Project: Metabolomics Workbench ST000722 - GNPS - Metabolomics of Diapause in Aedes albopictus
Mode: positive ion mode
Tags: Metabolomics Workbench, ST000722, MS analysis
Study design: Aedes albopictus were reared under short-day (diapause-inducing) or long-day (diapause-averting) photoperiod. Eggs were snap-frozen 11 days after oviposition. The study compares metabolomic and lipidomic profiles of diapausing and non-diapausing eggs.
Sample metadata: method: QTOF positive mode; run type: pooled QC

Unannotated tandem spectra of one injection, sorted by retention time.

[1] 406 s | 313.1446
STRONG, >25% at m/z 91.0547, 149.0238, 313.1467.
MEDIUM, 5-25% at m/z 121.0280, 205.0828.
WEAK, <5% at m/z 59.0625, 281.2448.

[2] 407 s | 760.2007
STRONG, >25% at m/z 184.0723, 355.0697, 371.1001, 760.2010.
MEDIUM, 5-25% at m/z 185.0758, 223.0635, 281.0505, 429.0873, 575.4985.
WEAK, <5% at m/z 186.0770, 267.0008, 297.0836, 341.0182, 445.1180.

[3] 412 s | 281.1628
STRONG, >25% at m/z 149.0227, 150.0269, 151.0275, 207.0933, 281.1654.
MEDIUM, 5-25% at m/z 206.0888.
WEAK, <5% at m/z 122.0325.

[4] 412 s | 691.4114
STRONG, >25% at m/z 550.5510.
MEDIUM, 5-25% at m/z 413.2670, 532.5339, 548.5377, 549.5403, 550.4891, 673.5577, 691.4207.
WEAK, <5% at m/z 301.1427.

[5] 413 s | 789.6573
STRONG, >25% at m/z 604.5367, 731.6047.
MEDIUM, 5-25% at m/z 184.0730.
WEAK, <5% at m/z 603.5381.

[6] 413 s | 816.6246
STRONG, >25% at m/z 756.4842, 758.5687, 816.6202.
MEDIUM, 5-25% at m/z 184.0734, 631.5699, 713.4421.

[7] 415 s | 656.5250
STRONG, >25% at m/z 337.2757, 639.5012, 656.5300.
MEDIUM, 5-25% at m/z 281.0122, 285.2217, 309.0515, 311.2630, 335.2580, 361.2691, 411.3073, 481.4330, 591.3879, 621.4852, 639.4641.

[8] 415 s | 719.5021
STRONG, >25% at m/z 577.5187, 578.5216.

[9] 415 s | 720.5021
STRONG, >25% at m/z 578.5231, 579.5245.
MEDIUM, 5-25% at m/z 577.5188.

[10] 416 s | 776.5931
STRONG, >25% at m/z 577.5211, 718.5432, 776.6041.
WEAK, <5% at m/z 184.0728.

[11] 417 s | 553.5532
STRONG, >25% at m/z 517.5344, 535.5438, 553.5485.
MEDIUM, 5-25% at m/z 499.5211.
WEAK, <5% at m/z 97.1021, 111.1163, 123.1164.

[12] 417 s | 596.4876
STRONG, >25% at m/z 59.0625, 353.2700, 519.4379, 596.4896.
MEDIUM, 5-25% at m/z 207.1051, 325.2359, 520.5042, 561.4623, 579.4695.
WEAK, <5% at m/z 208.2074, 309.1689, 311.2577, 561.5335, 579.4485.

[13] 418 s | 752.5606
STRONG, >25% at m/z 572.5376, 752.5703.
MEDIUM, 5-25% at m/z 262.2512, 590.5513, 611.5374.
WEAK, <5% at m/z 234.2238, 263.2322, 359.2604, 360.2647, 361.2621, 393.2882, 574.5444.

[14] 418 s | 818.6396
STRONG, >25% at m/z 760.5852, 818.6393.
MEDIUM, 5-25% at m/z 184.0730.

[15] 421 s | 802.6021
STRONG, >25% at m/z 603.5326, 744.5551, 802.6048.
WEAK, <5% at m/z 219.1752, 578.5211.

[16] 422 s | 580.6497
STRONG, >25% at m/z 301.1401, 302.1403, 517.4581, 517.4683, 544.5124, 562.5127, 563.4667.
MEDIUM, 5-25% at m/z 197.1608, 206.1956, 235.1017, 337.2730, 339.2885, 545.4481, 562.5414.

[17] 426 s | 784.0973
STRONG, >25% at m/z 184.0733.
MEDIUM, 5-25% at m/z 600.5048, 724.4988, 725.4945, 760.5886, 782.5625.

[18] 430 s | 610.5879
STRONG, >25% at m/z 575.4951, 610.5798.
MEDIUM, 5-25% at m/z 59.0626, 311.2579, 312.2621, 313.2639, 337.2728, 338.2774, 339.2807, 593.5048.
WEAK, <5% at m/z 534.5248.

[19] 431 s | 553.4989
STRONG, >25% at m/z 264.2683, 265.2718, 535.5273.
MEDIUM, 5-25% at m/z 252.2688, 253.2715, 282.2781, 283.2828, 505.5143, 517.5175.

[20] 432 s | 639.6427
STRONG, >25% at m/z 88.1125, 534.5279, 639.6393.
MEDIUM, 5-25% at m/z 264.2647, 516.5286, 552.5403, 622.3179.
WEAK, <5% at m/z 282.2753.

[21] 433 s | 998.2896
STRONG, >25% at m/z 371.1016, 998.2903.
MEDIUM, 5-25% at m/z 281.0514, 341.0174, 355.0705, 429.0896, 445.1212, 503.1072, 963.2520.
WEAK, <5% at m/z 223.0622, 266.9983, 297.0836, 415.0374, 519.1367.

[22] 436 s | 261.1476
STRONG, >25% at m/z 98.9762, 99.9806, 140.0075, 141.0079, 158.9945, 159.0321, 159.9902.
MEDIUM, 5-25% at m/z 99.9747, 159.9977, 200.0577.

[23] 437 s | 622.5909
STRONG, >25% at m/z 622.5892.
MEDIUM, 5-25% at m/z 59.0633, 546.5283, 605.3105.
WEAK, <5% at m/z 351.2501, 381.3035, 437.1284, 493.1816, 549.2399, 549.2618, 566.2577, 604.5670, 605.3383, 605.4877.

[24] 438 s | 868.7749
STRONG, >25% at m/z 121.0635, 695.6687, 783.5389, 783.5751, 808.5756, 808.6108, 810.5748, 810.6066, 815.7432, 851.7311, 851.7728.
MEDIUM, 5-25% at m/z 749.4893, 833.7551, 850.6082.

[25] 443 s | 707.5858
STRONG, >25% at m/z 564.5443, 566.5480.
MEDIUM, 5-25% at m/z 565.5467.

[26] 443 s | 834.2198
STRONG, >25% at m/z 834.2183.
MEDIUM, 5-25% at m/z 281.0525, 355.0680, 371.1005, 429.0927, 445.1212.
WEAK, <5% at m/z 223.0646, 266.9952, 297.0792, 341.0196, 447.1070, 503.0966, 651.5357, 775.5892.

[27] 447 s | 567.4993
STRONG, >25% at m/z 311.2581, 313.2732, 549.5403, 567.5029.
MEDIUM, 5-25% at m/z 236.2375, 237.2410, 531.5323, 549.4605.

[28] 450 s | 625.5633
STRONG, >25% at m/z 353.2693, 354.2724, 548.4754.
MEDIUM, 5-25% at m/z 59.0629, 382.3048, 608.4987.
WEAK, <5% at m/z 381.3003, 547.4700.

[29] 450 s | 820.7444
STRONG, >25% at m/z 762.5985.
MEDIUM, 5-25% at m/z 184.0725, 547.4709, 549.4843, 820.7359.

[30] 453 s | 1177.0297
STRONG, >25% at m/z 549.4877, 575.5010, 584.5262, 610.5402, 1177.0271.
MEDIUM, 5-25% at m/z 311.2583, 339.2893, 593.5145.
